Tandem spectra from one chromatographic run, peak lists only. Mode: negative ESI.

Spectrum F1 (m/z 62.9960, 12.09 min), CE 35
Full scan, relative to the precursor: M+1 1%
62.996 100
60.992 1

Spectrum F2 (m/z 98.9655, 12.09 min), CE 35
82.953 100
52.940 74

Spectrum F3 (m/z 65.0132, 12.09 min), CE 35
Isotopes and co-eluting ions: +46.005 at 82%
65.013 100
58.932 1
55.004 1

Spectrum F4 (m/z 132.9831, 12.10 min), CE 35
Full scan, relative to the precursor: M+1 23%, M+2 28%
132.983 100
106.040 2
93.000 6
92.032 1
91.029 1
74.993 8
74.990 1
65.013 2

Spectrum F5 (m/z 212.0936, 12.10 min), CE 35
156.011 19
148.112 62
146.096 36
141.000 39
136.043 22
134.027 3
93.033 3
92.049 29
64.969 100
63.961 46

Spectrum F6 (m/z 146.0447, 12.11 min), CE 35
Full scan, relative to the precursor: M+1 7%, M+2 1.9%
146.045 30
128.034 44
102.055 100

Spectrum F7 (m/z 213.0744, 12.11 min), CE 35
213.078 100
157.015 2
156.011 2
149.115 12
148.112 2
147.100 7
146.096 1
142.004 5
141.001 3
140.011 1
137.046 2
136.043 3
94.037 1
93.053 3
92.049 3
78.958 1
66.965 1
65.968 2
64.969 21
63.961 10

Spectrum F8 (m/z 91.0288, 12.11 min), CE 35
91.029 100
80.014 5
79.876 4
75.961 4
74.990 58
64.018 4
59.966 11
50.002 27

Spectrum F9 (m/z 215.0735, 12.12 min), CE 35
215.074 100
192.951 2
174.940 2
159.011 2
152.995 5
149.115 14
148.961 9
147.100 9
144.008 4
144.000 5
142.996 4
141.014 9
141.008 9
140.011 7
139.042 2
138.038 3
93.053 3
92.049 2
78.958 23
74.993 1
66.965 23
65.957 12

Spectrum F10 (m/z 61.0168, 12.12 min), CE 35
60.992 100

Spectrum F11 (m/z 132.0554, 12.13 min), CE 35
132.056 86
127.141 4
105.045 29
93.000 6
91.968 3
91.029 100
88.039 4
81.045 20
81.018 5
74.993 17
70.943 3
67.029 61
65.013 16
64.018 6
63.884 3
58.943 3
50.003 4

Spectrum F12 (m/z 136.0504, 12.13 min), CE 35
136.051 100
133.984 29
118.040 50
109.039 29
106.040 31
96.032 26
95.024 43
81.045 26
72.096 24
69.098 27
67.029 30
65.013 29
63.961 25
61.073 24

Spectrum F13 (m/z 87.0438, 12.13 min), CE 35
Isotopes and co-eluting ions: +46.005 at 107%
87.044 100
76.555 5
50.944 5

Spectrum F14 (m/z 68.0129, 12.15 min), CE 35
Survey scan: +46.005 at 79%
68.013 100
65.997 4
60.130 1
54.711 1
50.002 37

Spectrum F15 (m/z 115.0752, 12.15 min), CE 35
115.075 100
97.028 6
74.993 28
73.040 18
71.049 23
71.013 29
70.939 5
66.090 5
58.990 5

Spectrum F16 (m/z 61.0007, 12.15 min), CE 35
60.992 100

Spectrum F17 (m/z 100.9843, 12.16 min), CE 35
74.993 100
63.904 14
60.992 33
58.029 28
56.995 64

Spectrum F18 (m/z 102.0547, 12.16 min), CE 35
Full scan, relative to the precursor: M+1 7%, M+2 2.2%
102.055 100
95.045 1
74.993 2
73.028 9
63.884 2

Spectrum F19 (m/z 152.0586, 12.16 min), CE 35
152.059 38
134.048 53
107.065 100

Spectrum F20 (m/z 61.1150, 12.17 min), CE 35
60.992 100

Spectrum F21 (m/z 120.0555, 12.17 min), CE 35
120.056 100
93.008 2
79.029 3
65.013 4
61.987 3

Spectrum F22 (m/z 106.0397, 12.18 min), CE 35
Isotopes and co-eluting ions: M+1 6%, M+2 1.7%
106.040 100
96.080 1
65.013 16
64.018 12
59.995 2

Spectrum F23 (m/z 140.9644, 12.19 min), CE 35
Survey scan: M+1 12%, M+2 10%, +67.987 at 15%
74.993 100
63.961 6

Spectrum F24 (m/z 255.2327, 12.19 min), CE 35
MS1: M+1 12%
255.233 100
220.352 1

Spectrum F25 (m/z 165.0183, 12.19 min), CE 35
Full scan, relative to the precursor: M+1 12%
165.019 16
149.009 23
123.066 2
121.028 100
91.052 2
90.970 33
90.932 3
82.040 22
79.956 11

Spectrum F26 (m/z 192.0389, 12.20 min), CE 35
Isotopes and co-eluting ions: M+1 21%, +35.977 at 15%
192.039 100
175.029 4
174.028 88
165.056 11
163.040 11
145.030 12
138.884 2
134.029 2
133.984 2
119.125 2
79.081 2
76.038 3
74.992 7
58.901 2

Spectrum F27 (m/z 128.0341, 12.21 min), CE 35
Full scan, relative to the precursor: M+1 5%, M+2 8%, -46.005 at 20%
128.034 100
82.029 2
79.956 3
72.953 2
72.876 2

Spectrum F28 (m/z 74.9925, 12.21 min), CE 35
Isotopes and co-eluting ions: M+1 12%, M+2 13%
74.993 100

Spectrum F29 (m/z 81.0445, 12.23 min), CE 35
81.045 100
78.958 5
65.013 16
64.018 4

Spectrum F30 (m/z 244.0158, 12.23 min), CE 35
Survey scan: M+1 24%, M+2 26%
244.016 30
226.005 100
202.119 3
198.010 9
186.025 7
168.014 6
158.129 2

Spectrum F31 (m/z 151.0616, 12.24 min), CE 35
151.062 37
134.048 19
133.051 52
133.045 20
107.065 43
106.068 100
106.062 30
76.990 5

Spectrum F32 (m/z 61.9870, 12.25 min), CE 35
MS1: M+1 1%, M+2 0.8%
61.995 19
61.987 100

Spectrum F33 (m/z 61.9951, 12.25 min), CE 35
61.995 19
61.987 100

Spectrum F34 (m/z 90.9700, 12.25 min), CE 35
90.970 100
79.986 1
74.990 8
70.878 1
70.086 1
70.073 1
70.027 1
70.021 1
70.014 1
62.069 1
59.966 1
51.008 1
50.002 3

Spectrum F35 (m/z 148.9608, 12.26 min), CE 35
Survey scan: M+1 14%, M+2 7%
148.961 100
132.041 1
131.044 17
131.038 6
106.062 1
106.040 2
105.065 25
105.059 12
104.062 4
104.055 5
90.970 1
90.932 2
75.993 1
74.993 58

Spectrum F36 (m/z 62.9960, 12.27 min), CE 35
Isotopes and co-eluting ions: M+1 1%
62.996 100
60.992 1

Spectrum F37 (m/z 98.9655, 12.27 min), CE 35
83.007 58
82.953 100
80.051 59
63.917 60

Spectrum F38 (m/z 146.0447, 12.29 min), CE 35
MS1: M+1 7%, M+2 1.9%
146.045 35
128.034 52
102.055 100

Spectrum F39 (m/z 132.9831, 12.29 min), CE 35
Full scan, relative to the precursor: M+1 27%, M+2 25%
132.983 100
106.040 2
93.000 6
92.032 1
91.029 2
74.993 8
65.013 3
64.018 1

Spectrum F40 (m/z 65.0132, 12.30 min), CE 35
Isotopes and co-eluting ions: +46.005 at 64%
65.013 100
64.969 1
64.006 2

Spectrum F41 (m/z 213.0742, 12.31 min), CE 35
213.078 100
157.015 2
156.011 2
149.115 12
148.112 1
147.100 7
146.096 1
142.004 5
141.001 3
137.046 1
136.043 3
93.053 3
92.049 3
66.965 1
65.968 1
64.969 22
63.961 10

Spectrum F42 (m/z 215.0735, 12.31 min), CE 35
215.074 100
192.951 2
174.940 2
171.019 1
159.011 2
158.007 2
149.115 13
148.961 12
147.100 9
144.008 5
144.000 5
142.996 4
141.008 1
139.042 2
138.038 2
132.983 1
93.053 4
92.049 3
78.958 3
74.993 1
66.965 22
65.957 10

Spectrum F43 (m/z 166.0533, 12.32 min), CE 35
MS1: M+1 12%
166.054 100
124.051 2
124.006 5
122.032 2
122.024 1
80.964 3
79.956 45
78.958 1

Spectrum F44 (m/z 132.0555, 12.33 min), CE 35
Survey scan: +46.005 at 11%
132.056 97
115.003 5
105.045 24
93.000 6
91.029 100
88.047 4
88.039 7
83.035 4
81.045 19
77.013 5
74.993 12
67.029 66
65.013 9
64.018 7

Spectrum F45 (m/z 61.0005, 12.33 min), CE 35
60.992 100

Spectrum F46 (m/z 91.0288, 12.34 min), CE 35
91.029 100
88.053 4
74.990 54
64.018 7
62.008 5
59.966 7
50.002 19

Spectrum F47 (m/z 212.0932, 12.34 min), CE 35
156.012 18
148.112 56
146.096 37
141.000 41
136.043 23
134.027 4
93.033 4
92.049 26
64.969 100
63.961 48

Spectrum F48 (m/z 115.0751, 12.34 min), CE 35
115.075 100
97.028 5
86.918 6
74.993 29
71.049 14
71.013 27
64.006 5
63.995 5

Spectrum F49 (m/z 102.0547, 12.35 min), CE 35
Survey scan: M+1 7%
102.055 100
79.113 2
75.993 2
73.028 14

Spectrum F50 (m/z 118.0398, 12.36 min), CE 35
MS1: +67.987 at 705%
118.040 100
112.916 16
109.090 17
108.073 19
91.029 47
78.905 23
77.013 41
76.917 20
74.032 20
65.013 38
64.018 50

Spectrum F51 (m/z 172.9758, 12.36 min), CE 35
172.976 71
154.946 100
146.072 2
146.035 4
133.984 3
132.983 87
132.056 11
129.054 2
119.024 3
111.080 2
104.053 5
91.029 4
90.970 15
74.993 41
65.013 3

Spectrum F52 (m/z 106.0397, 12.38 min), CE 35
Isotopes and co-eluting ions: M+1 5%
106.040 100
103.919 1
79.029 1
65.013 15
64.018 11
59.995 1

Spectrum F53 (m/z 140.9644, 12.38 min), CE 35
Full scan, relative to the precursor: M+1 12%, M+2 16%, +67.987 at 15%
74.993 100
63.961 5

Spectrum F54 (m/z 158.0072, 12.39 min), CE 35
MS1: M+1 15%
158.007 100
134.981 22
131.035 3
115.039 1
106.040 2
94.056 2
93.053 2
92.049 60
90.970 3
81.976 5
80.968 6
78.918 6
76.990 2
75.993 4
74.993 6

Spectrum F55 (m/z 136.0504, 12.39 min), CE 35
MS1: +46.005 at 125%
136.050 100
118.040 42
109.039 58
106.070 27
95.024 26
83.865 23
78.958 74
76.990 24
63.961 28

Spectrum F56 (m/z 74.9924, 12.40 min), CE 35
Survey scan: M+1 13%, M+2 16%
74.993 100

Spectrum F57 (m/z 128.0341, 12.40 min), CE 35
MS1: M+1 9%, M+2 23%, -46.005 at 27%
128.034 100
82.029 5
79.956 6
74.874 3

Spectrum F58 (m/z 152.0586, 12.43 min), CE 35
152.059 40
134.048 58
122.036 2
107.065 100
96.968 6
78.958 13

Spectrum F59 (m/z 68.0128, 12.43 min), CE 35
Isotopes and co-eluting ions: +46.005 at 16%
68.013 100
66.355 1
65.997 3
65.098 1
52.050 1
50.002 37

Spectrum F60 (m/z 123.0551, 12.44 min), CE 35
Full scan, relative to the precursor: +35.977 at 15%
123.055 100
111.050 7
106.113 7
82.029 31
81.045 97
78.958 58
65.013 14
64.018 10
58.029 9

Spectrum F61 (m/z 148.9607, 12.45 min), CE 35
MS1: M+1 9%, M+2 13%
148.961 100
131.044 2
105.065 4
74.993 61

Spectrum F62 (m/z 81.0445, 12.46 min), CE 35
81.045 100
78.958 16
65.013 17
64.018 6

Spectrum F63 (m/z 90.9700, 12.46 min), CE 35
90.970 100
74.990 9
64.018 1
50.002 3

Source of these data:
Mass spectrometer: Q Exactive
Sample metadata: method: HILIC negative mode DDA; dose: 90 nM; setting: Puget Sound seawater, 8 m depth, summer; treatment: 13C7,15N-labelled homarine; latitude and longitude as deposited: 48.15 N, 123.01 W; time: 24 hours; material: marine particulate matter on filter
Project: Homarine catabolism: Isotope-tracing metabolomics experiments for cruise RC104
